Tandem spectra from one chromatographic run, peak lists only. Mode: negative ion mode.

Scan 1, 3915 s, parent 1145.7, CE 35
1041.1 100.0
1099.3 91.7
1098.5 73.1
1081.4 48.9
1100.5 20.6
993.3 16.8
1056.3 16.3
943.8 15.9
937.3 14.9
1024.4 14.5
1111.3 14.1
1097.4 13.4
899.4 11.5
670.2 11.4
1057.6 10.9
1122.7 10.5
710.1 9.5
918.7 9.0
992.6 8.8
796.2 8.7
1076.7 8.3
464.9 8.0

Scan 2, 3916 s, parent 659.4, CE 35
599.3 100.0
600.4 28.2
589.9 3.3
613.4 2.7
641.3 2.5
592.0 1.8
590.9 1.8
639.4 1.3
640.5 1.1
612.5 1.1
642.2 1.1

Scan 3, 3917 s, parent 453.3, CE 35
407.2 100.0
408.3 19.8
434.9 7.0
435.9 1.4

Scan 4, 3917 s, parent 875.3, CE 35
727.9 100.0
828.8 95.5
710.1 26.3
727.3 19.1
828.1 9.3
668.1 9.0
625.7 4.9
805.1 2.4
826.8 2.2
524.7 1.9
829.7 1.7
810.4 1.7
728.7 1.3
750.9 1.1

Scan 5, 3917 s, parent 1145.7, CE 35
1041.2 100.0
1099.0 49.8
1076.6 29.5
1081.5 28.8
1097.9 24.8
1100.3 20.7
1097.0 16.8
1078.8 15.8
982.8 15.5
992.2 15.4
1008.7 15.2
1105.3 14.4
1120.0 13.9
733.4 12.3
814.2 12.0
744.3 11.8
936.1 11.7
919.2 9.8
1127.6 9.4
943.8 9.2
968.3 9.1
1108.3 8.9

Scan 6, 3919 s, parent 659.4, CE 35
599.3 100.0
600.3 33.4
613.0 3.0
641.3 2.7
590.0 2.4
639.2 2.3
591.8 2.0
613.9 1.7
640.2 1.4
590.9 1.3
403.1 1.1

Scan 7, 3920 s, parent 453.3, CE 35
407.3 100.0
408.2 16.1
434.9 7.2

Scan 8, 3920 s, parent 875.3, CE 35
727.8 100.0
828.7 83.5
710.0 21.7
668.2 9.1
625.7 4.9
827.4 3.3
728.8 2.2
804.8 1.2
805.5 1.1
829.6 1.1

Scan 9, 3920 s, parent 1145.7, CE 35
1041.0 100.0
1098.8 99.4
1081.4 31.3
1043.8 14.4
1078.3 10.4
1127.7 9.2
1100.2 9.0
969.2 8.7
1099.4 8.1
993.8 8.0
922.5 7.7
1008.5 7.6
1121.8 7.6
1097.3 7.3
1017.5 7.0
790.7 6.8
765.4 6.7
1067.0 6.3
1041.8 5.1
1126.7 5.1
605.0 5.1
983.6 5.0

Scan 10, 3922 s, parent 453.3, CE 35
407.2 100.0
408.2 18.2
435.0 7.2

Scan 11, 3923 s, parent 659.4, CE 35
599.3 100.0
600.4 33.3
613.2 3.4
589.9 2.1
639.3 1.8
591.0 1.7
592.0 1.5
641.5 1.4
612.0 1.4
642.5 1.1

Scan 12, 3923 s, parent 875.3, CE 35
727.8 100.0
828.8 71.1
710.1 24.5
828.2 15.8
668.1 11.0
625.8 4.2
827.1 3.5
805.2 2.0
709.4 1.8
728.9 1.4
810.7 1.3
806.3 1.2

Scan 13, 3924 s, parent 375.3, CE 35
330.8 100.0
328.8 46.0
331.8 37.5
330.0 31.4
306.6 15.2
332.7 10.7
358.0 10.5
305.8 9.9
356.2 9.4
291.0 6.3
317.0 5.3
360.0 4.8
286.8 4.6
328.0 4.4
355.0 3.1
360.6 2.9
313.0 2.7
356.9 2.2
373.3 2.1
283.1 2.1
316.2 1.8
242.9 1.8

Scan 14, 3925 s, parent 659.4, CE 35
599.2 100.0
600.3 29.7
613.1 3.4
589.7 2.8
591.9 2.5
639.2 2.0
611.7 1.8
590.8 1.8
641.3 1.3
614.2 1.2

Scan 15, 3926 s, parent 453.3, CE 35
407.1 100.0
408.2 17.0
434.9 7.2
255.2 1.1

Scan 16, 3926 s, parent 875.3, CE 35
727.8 100.0
828.8 78.9
710.1 21.6
828.2 14.7
668.1 8.3
625.6 4.3
827.0 3.1
804.9 2.2
810.9 1.4
524.8 1.2

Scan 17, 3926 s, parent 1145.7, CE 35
1041.2 100.0
1081.3 35.7
1099.1 33.3
1098.2 19.1
1097.3 9.8
873.3 9.7
899.3 8.5
1127.7 7.8
1109.2 7.7
811.7 7.4
1096.5 7.0
1074.8 6.7
1102.1 6.4
1076.5 5.6
1008.4 5.5
1003.4 5.4
563.4 4.9
1051.0 4.8
1077.7 4.4
904.3 4.4
833.7 4.4
807.1 4.3

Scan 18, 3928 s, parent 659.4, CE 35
599.4 100.0
600.4 37.6
589.8 3.8
592.0 2.7
641.3 2.4
613.4 2.2
612.6 2.0
590.8 1.7
639.2 1.7
640.2 1.7
614.2 1.1

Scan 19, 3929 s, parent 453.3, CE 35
407.2 100.0
408.2 19.1
434.9 6.0
255.3 1.4

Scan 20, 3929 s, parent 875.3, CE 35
727.9 100.0
828.7 91.1
710.0 26.9
668.1 8.6
625.6 6.4
805.1 3.2
810.6 2.2
827.0 1.5
751.1 1.4
524.8 1.4

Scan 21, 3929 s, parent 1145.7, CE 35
1041.3 100.0
1081.2 42.7
1098.8 41.9
1075.7 26.5
1126.8 20.6
1101.2 19.7
1095.7 18.1
1120.9 14.9
683.4 13.9
1076.9 12.0
1096.9 11.5
1097.5 11.3
841.4 11.3
857.3 10.8
895.6 10.6
795.2 9.7
775.1 9.4
1125.4 9.0
732.3 8.4
1016.4 8.3
816.2 8.2
1124.6 7.9

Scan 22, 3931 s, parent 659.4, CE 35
599.3 100.0
600.4 31.2
589.9 3.1
641.2 2.9
613.0 2.7
590.7 2.1
591.7 1.7
639.3 1.3
642.3 1.2
611.8 1.1
614.0 1.1

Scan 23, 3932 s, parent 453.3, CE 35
407.2 100.0
408.2 18.4
434.9 6.8
255.2 1.4

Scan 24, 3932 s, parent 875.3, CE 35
727.8 100.0
828.7 88.0
710.0 24.1
668.2 8.5
625.8 4.8
827.1 2.3
805.3 1.8
728.8 1.3
829.6 1.3

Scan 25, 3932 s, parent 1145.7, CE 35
1041.3 100.0
1098.7 77.5
1097.5 17.7
1099.6 14.7
1127.4 12.6
1040.7 12.2
780.4 9.0
1081.4 8.6
1028.8 8.5
893.0 8.4
1128.5 8.2
1102.4 7.8
1077.1 7.7
903.8 7.1
530.6 6.5
879.6 6.4
1052.5 6.4
617.6 6.2
1006.5 6.1
1131.7 6.0
745.7 5.7
942.1 5.5

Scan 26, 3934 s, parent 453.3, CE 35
407.2 100.0
408.2 17.3
434.9 6.6
255.2 1.5

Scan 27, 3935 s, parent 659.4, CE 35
599.3 100.0
600.3 33.9
590.0 3.4
590.8 3.3
639.2 2.3
591.9 2.3
641.2 1.8
613.1 1.6
611.9 1.4
614.2 1.3
643.1 1.3
640.3 1.2
642.3 1.1
537.2 1.0

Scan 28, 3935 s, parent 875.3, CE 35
727.8 100.0
828.6 81.0
710.0 22.3
668.2 9.3
625.8 4.7
805.1 2.7
826.9 2.1
524.7 1.3
816.3 1.1
806.2 1.0

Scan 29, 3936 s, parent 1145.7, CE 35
1041.3 100.0
1098.3 32.5
1099.2 27.1
1081.5 23.3
1097.1 13.3
1078.4 10.7
1100.5 10.1
1013.9 10.0
1051.8 8.9
1128.7 8.8
744.5 7.6
1088.8 7.3
1076.8 7.2
1108.2 6.9
1062.9 6.9
907.6 6.4
992.3 5.7
858.0 5.7
741.0 4.5
1025.6 4.3
813.8 4.0
1124.9 3.5

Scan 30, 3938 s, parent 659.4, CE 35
599.3 100.0
600.4 31.5
589.8 3.3
641.2 3.0
592.0 2.1
613.0 2.0
639.2 1.7
614.0 1.5
590.7 1.3
640.1 1.3
642.2 1.3
611.7 1.2

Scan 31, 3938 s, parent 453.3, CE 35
407.3 100.0
408.3 13.7
434.9 6.9
255.2 2.1
436.0 1.1

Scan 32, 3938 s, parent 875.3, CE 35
727.9 100.0
828.9 82.1
710.0 23.5
828.1 11.6
727.1 10.2
668.2 7.3
805.1 3.7
827.0 3.7
625.9 2.7
625.3 2.4
806.1 2.2
525.0 1.8
728.9 1.4

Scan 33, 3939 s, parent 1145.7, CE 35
1041.3 100.0
1099.0 45.6
1098.4 30.1
939.5 10.0
812.5 10.0
896.3 9.8
1078.1 9.4
895.2 7.5
1097.2 4.2
1100.6 4.0
1047.2 3.9
1051.1 3.9
1077.2 3.7
1081.7 3.7
1051.8 2.8
814.7 2.8
899.5 2.7
1062.7 2.7
1108.2 2.7
1142.9 2.5
927.4 2.4
901.2 2.4

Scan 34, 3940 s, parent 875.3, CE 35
727.8 100.0
828.7 82.7
710.0 18.8
668.1 8.2
626.0 3.6
827.3 2.6
806.2 1.7
805.3 1.6
525.1 1.5
810.9 1.3
625.4 1.1

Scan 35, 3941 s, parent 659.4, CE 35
599.3 100.0
600.3 34.6
589.9 2.9
613.3 2.8
640.5 2.6
590.8 2.6
641.3 2.3
639.3 1.9
592.1 1.8
611.9 1.7
614.2 1.1
642.2 1.1

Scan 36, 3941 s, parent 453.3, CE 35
407.2 100.0
408.2 17.4
434.9 6.6
255.2 2.7
435.9 1.3

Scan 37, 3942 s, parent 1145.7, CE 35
1041.1 100.0
1098.9 53.1
1052.9 19.8
857.4 18.1
1078.0 17.9
1099.8 13.9
1067.4 13.7
1081.6 12.4
1041.8 11.1
1128.0 9.9
812.2 7.9
1026.1 7.9
1097.7 7.8
1117.3 6.8
1118.4 6.7
1096.7 6.3
630.8 6.1
996.3 5.8
789.9 5.7
1102.7 5.1
793.9 5.1
1006.4 4.6

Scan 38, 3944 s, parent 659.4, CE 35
599.3 100.0
600.3 32.9
613.4 3.8
592.0 3.3
589.9 3.1
590.8 2.0
641.3 1.8
639.1 1.3
642.3 1.2

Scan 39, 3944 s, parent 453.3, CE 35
407.1 100.0
408.2 16.7
434.8 6.8
255.2 2.6

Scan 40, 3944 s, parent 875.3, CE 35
727.8 100.0
828.7 85.7
710.1 22.0
668.0 11.6
625.8 5.3
827.0 3.2
804.9 2.7
728.5 2.0
709.4 1.8
829.6 1.5
806.8 1.4
831.4 1.0

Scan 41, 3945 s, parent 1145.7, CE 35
1041.1 100.0
1098.8 44.5
1076.6 19.6
857.2 14.6
1099.5 8.5
1082.0 8.0
832.9 6.8
1009.4 6.4
1096.9 6.2
1060.8 6.2
979.9 5.3
1036.3 5.2
871.9 5.2
814.3 5.1
1008.4 5.1
811.0 4.7
866.5 4.6
770.5 4.4
989.6 4.2
711.2 4.0
714.4 3.5
835.5 3.3

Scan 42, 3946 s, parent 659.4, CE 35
599.3 100.0
600.3 33.5
589.9 4.2
641.3 3.3
591.8 2.5
590.9 2.4
642.2 2.2
613.4 2.0
612.8 1.7
639.2 1.3
522.8 1.2
640.3 1.2
614.3 1.1
403.0 1.1

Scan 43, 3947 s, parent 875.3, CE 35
727.9 100.0
828.7 98.6
710.1 26.2
668.1 12.3
727.2 9.3
625.6 4.5
805.0 3.8
810.5 2.3
827.0 2.0
728.6 2.0
525.0 1.5
807.5 1.2

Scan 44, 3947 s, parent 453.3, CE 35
407.2 100.0
408.2 16.8
434.9 6.7
255.2 3.1
435.9 1.2

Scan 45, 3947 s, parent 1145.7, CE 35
1041.3 100.0
1098.5 57.5
1099.4 37.3
1081.5 26.5
1074.5 23.2
1077.6 22.6
1125.6 21.4
1096.6 18.6
1100.4 17.6
1040.4 16.9
1126.8 12.5
949.5 10.0
1071.2 9.7
1073.7 9.2
810.9 9.2
920.7 9.1
1103.2 8.4
882.4 8.0
1003.0 8.0
703.6 6.6
1075.5 6.2
990.4 6.1

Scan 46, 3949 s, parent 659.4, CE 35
599.3 100.0
600.4 33.6
589.9 3.9
613.0 3.3
592.0 2.4
641.2 2.0
614.2 1.8
640.2 1.6
639.2 1.6
611.8 1.3
403.0 1.2
590.8 1.2

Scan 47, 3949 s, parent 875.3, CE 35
828.7 100.0
727.8 97.7
710.0 23.7
668.1 13.1
727.1 6.4
625.7 3.4
805.1 3.3
827.3 3.2
728.7 2.1
806.2 1.9
810.7 1.9

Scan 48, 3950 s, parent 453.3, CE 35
407.2 100.0
408.2 15.1
434.9 6.5
255.2 4.5

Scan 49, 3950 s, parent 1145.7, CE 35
1041.1 100.0
1081.4 24.3
1098.6 21.3
1099.4 16.3
923.8 13.4
1077.7 13.0
1128.6 11.4
936.6 10.8
1008.6 10.7
925.5 10.3
1097.6 10.0
1101.2 9.1
668.1 8.9
530.7 8.6
1090.1 8.2
1036.3 7.7
1076.8 6.9
1076.0 6.7
857.4 6.4
885.8 6.1
839.9 5.8
924.7 5.4

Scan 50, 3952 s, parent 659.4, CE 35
599.4 100.0
600.3 32.8
614.0 2.9
639.3 2.6
589.9 2.5
612.8 2.5
590.8 2.2
640.3 1.9
611.6 1.3
591.6 1.1

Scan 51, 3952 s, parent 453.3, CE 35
407.2 100.0
408.2 21.8
435.0 6.8
255.2 3.4

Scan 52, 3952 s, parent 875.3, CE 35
727.9 100.0
828.8 71.4
710.0 25.9
828.2 22.0
668.1 10.7
727.2 9.4
625.7 5.2
728.7 3.9
805.2 3.1
827.2 3.1
525.0 1.4
829.9 1.4
806.1 1.3
807.2 1.1
814.5 1.1

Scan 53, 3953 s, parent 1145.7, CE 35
1041.4 100.0
1098.9 66.5
1040.7 21.7
1081.4 20.9
1076.3 15.3
1125.2 14.1
1075.6 13.5
1064.3 12.2
1128.7 10.0
1060.0 9.7
727.8 9.1
1026.2 8.9
1077.4 8.7
1051.6 7.6
954.9 7.5
676.5 7.4
929.5 7.3
1047.1 7.2
967.6 7.0
1097.7 6.9
870.7 6.7
1029.5 6.6

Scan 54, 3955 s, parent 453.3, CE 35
407.2 100.0
408.2 17.5
434.9 5.9
255.2 3.8
435.9 1.2

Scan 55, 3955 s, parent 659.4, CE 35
599.3 100.0
600.3 35.3
641.2 2.9
613.6 2.6
611.8 2.3
640.2 2.3
639.3 2.2
591.9 1.6
642.1 1.6
590.5 1.6
589.7 1.5
612.8 1.0

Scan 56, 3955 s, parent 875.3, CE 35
727.8 100.0
828.7 82.3
710.0 24.3
668.2 8.6
625.8 4.8
827.2 2.8
524.8 1.9
805.2 1.7
829.9 1.4

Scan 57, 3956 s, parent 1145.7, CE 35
1041.4 100.0
1099.2 55.3
1081.5 49.8
1040.8 44.8
1098.4 41.3
1100.3 20.5
992.4 18.8
1126.4 15.5
1076.6 15.3
833.7 14.5
1057.7 13.6
857.1 12.4
854.7 12.3
719.1 11.1
1007.8 11.0
1096.7 10.7
1080.5 9.7
1102.0 9.3
479.2 9.3
988.7 8.5
727.6 8.1
1124.0 7.7

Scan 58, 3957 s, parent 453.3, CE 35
407.2 100.0
408.2 16.7
434.8 7.8
255.2 4.2

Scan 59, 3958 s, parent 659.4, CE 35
599.3 100.0
600.4 37.2
589.9 3.6
613.1 2.6
639.2 2.6
591.8 2.4
590.9 1.7
611.6 1.6
613.9 1.5
641.1 1.3
403.0 1.2
640.4 1.1

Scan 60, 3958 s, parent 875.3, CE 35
727.8 100.0
828.7 83.9
710.1 22.4
668.2 8.9
625.7 5.3
805.0 4.4
827.2 2.8
709.5 2.6
806.0 2.1
525.0 1.7
810.5 1.4
826.4 1.3
667.5 1.3
807.7 1.1
728.6 1.0

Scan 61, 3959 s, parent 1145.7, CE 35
1041.3 100.0
1081.6 27.9
1098.9 18.5
1098.2 15.3
1097.4 15.3
1078.4 14.7
991.4 13.6
886.1 7.9
888.0 7.8
1083.7 6.5
909.8 6.3
914.4 6.3
1077.4 6.1
956.7 6.1
984.6 5.8
997.6 5.6
901.3 5.6
402.7 5.3
1099.9 5.3
1075.4 5.1
939.5 5.0
858.5 4.9

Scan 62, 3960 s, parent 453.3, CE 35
407.2 100.0
408.2 18.9
434.9 6.6
255.3 4.6
436.0 1.6

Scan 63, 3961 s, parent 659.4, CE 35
599.3 100.0
600.3 38.5
590.6 3.7
613.1 2.3
639.4 2.2
612.1 2.1
640.5 1.8
589.8 1.8
614.7 1.5
641.4 1.4

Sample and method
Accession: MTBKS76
